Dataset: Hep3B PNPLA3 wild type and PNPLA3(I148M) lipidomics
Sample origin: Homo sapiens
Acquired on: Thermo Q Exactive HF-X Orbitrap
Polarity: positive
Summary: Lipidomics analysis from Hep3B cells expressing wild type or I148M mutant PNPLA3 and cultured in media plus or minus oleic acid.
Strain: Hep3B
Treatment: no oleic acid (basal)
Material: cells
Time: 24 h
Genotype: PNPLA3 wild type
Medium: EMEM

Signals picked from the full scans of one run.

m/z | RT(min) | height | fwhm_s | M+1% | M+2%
803.8969 | 11.96 | 7.9e5 | 8 | - | -
1577.1354 | 11.98 | 2.4e6 | 10 | - | -
868.5895 | 11.98 | 8.7e5 | 4 | - | -
817.3855 | 11.98 | 7.5e5 | 10 | - | -
766.3450 | 11.98 | 7.3e5 | 6 | - | -
1550.1159 | 11.99 | 3.2e6 | 10 | 106 | 84
214.3492 | 11.99 | 2.3e6 | 7 | - | -
1473.0687 | 11.99 | 8.8e5 | 7 | - | -
674.5096 | 11.99 | 6.4e5 | 12 | - | -
790.6024 | 11.99 | 6.2e5 | 14 | - | -
1512.0974 | 12.01 | 5.1e6 | 10 | 76 | 69
1508.0694 | 12.01 | 3.2e6 | 6 | 91 | 52
1519.1456 | 12.01 | 2.7e6 | 11 | 92 | 42
602.5219 | 12.01 | 2.3e6 | 10 | - | -
1574.1142 | 12.01 | 1.2e6 | 11 | - | -
811.6489 | 12.01 | 9.3e5 | 9 | - | -
468.3890 | 12.01 | 6.2e5 | 28 | - | -
1532.0664 | 12.02 | 6.0e6 | 6 | 90 | 83
563.5032 | 12.02 | 2.7e6 | 10 | 42 | -
1538.1102 | 12.02 | 2.2e6 | 13 | 92 | 77
1524.0997 | 12.02 | 1.2e6 | 8 | - | -
800.5424 | 12.02 | 1.2e6 | 7 | - | -
911.5616 | 12.02 | 1.1e6 | 9 | 73 | -
804.4884 | 12.02 | 7.2e5 | 5 | - | -
311.2576 | 12.02 | 7.0e5 | 15 | - | -
726.5034 | 12.02 | 6.2e5 | 9 | - | -
788.5158 | 12.03 | 3.3e6 | 3 | - | -
1655.1096 | 12.03 | 2.0e6 | 4 | 85 | 91
913.5789 | 12.03 | 1.7e6 | 6 | - | -
760.3726 | 12.03 | 1.5e6 | 6 | - | -
762.5640 | 12.03 | 1.1e6 | 11 | - | -
1471.0558 | 12.03 | 1.0e6 | 9 | - | -
582.5091 | 12.03 | 7.7e5 | 16 | - | -
930.6057 | 12.05 | 4.6e6 | 5 | 54 | 21
653.5494 | 12.05 | 4.2e6 | 6 | 42 | -
818.5675 | 12.05 | 2.8e6 | 18 | - | -
1576.1305 | 12.05 | 2.4e6 | 11 | - | -
1498.0819 | 12.05 | 1.7e6 | 10 | 67 | -
1496.0685 | 12.05 | 1.1e6 | 7 | 83 | -
1559.0862 | 12.05 | 9.7e5 | 10 | 122 | -
